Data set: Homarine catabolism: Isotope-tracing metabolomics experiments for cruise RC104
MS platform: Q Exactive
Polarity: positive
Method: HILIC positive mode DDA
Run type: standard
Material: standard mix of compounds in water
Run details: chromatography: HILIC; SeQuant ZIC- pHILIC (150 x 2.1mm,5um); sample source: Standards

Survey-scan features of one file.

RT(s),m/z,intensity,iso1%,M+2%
841,669.865,7.3e3,-,-
842,383.529,2.5e4,-,-
842,156.983,2.3e4,-,-
842,164.611,1.1e4,-,-
842,83.018,1.1e4,-,-
842,200.045,1.0e4,-,-
842,269.974,7.8e3,-,-
844,118.035,3.0e4,-,-
844,215.089,1.4e4,-,-
844,663.861,1.0e4,-,-
844,352.259,8.4e3,-,-
844,294.979,8.2e3,-,-
844,197.995,8.1e3,-,-
845,340.081,1.9e4,-,-
845,183.160,1.3e4,-,-
845,642.887,7.7e3,-,-
845,112.100,7.5e3,-,-
846,96.045,1.2e4,-,-
846,384.031,1.1e4,-,-
846,175.123,1.0e4,-,-
846,91.543,9.9e3,-,-
846,158.154,7.7e3,-,-
848,350.017,1.1e4,-,-
848,90.055,9.9e3,-,-
848,97.001,9.1e3,-,-
848,75.094,8.9e3,-,-
848,236.953,6.8e3,-,-
849,105.074,1.1e4,-,-
849,141.113,7.2e3,-,-
850,168.050,1.9e4,-,-
850,123.394,1.7e4,-,-
850,648.884,1.1e4,-,-
850,149.117,7.9e3,-,-
852,123.016,1.4e4,-,-
852,236.074,1.0e4,-,-
852,558.917,1.0e4,-,-
852,128.071,6.8e3,-,-
853,142.002,1.6e4,-,-
853,266.989,1.1e4,-,-
853,261.143,1.0e4,-,-
853,234.185,6.6e3,-,-
853,155.106,6.5e3,-,-
854,115.060,2.5e4,-,-
854,167.061,1.8e4,-,-
854,260.985,1.8e4,-,-
854,329.979,1.0e4,-,-
854,186.185,9.5e3,-,-
854,153.051,8.8e3,-,-
854,227.062,7.2e3,-,-
856,330.975,1.1e4,-,-
856,286.985,1.1e4,-,-
856,480.940,7.9e3,-,-
856,165.030,7.4e3,-,-
857,123.065,1.4e4,-,-
857,183.081,1.1e4,-,-
859,124.059,1.3e4,-,-
859,182.028,9.7e3,-,-
859,390.977,8.7e3,-,-
860,115.059,2.9e4,-,-
860,344.955,1.1e4,-,-
860,285.988,1.1e4,-,-
860,300.965,9.2e3,-,-
860,131.082,8.0e3,-,-
860,82.053,7.3e3,-,-
860,290.269,6.7e3,-,-
861,692.105,2.3e4,-,-
861,142.048,1.7e4,-,-
861,614.162,1.0e4,-,-
861,229.199,9.6e3,-,-
861,109.076,7.9e3,-,-
862,221.008,2.5e4,-,-
862,245.024,1.8e4,-,-
862,242.977,1.8e4,-,-
862,215.088,1.7e4,-,-
862,122.968,1.2e4,-,-
862,327.993,1.0e4,-,-
864,246.021,2.4e4,-,-
864,282.969,2.1e4,-,-
864,123.112,1.4e4,-,-
864,364.944,1.2e4,-,-
864,304.248,9.5e3,-,-
864,164.177,9.4e3,-,-
864,113.046,8.5e3,-,-
864,276.964,7.6e3,-,-
864,384.402,7.1e3,-,-
865,218.975,2.4e4,-,-
865,473.963,1.5e4,-,-
865,258.954,1.3e4,-,-
865,162.128,1.2e4,-,-
865,341.994,1.0e4,-,-
865,137.065,9.8e3,-,-
865,73.078,7.6e3,-,-
867,299.981,2.0e4,-,-
867,226.034,1.1e4,-,-
867,136.971,1.0e4,-,-
867,274.040,7.4e3,-,-
867,289.984,7.2e3,-,-
867,150.027,7.2e3,-,-
867,357.972,6.8e3,-,-
868,224.979,3.3e4,-,-
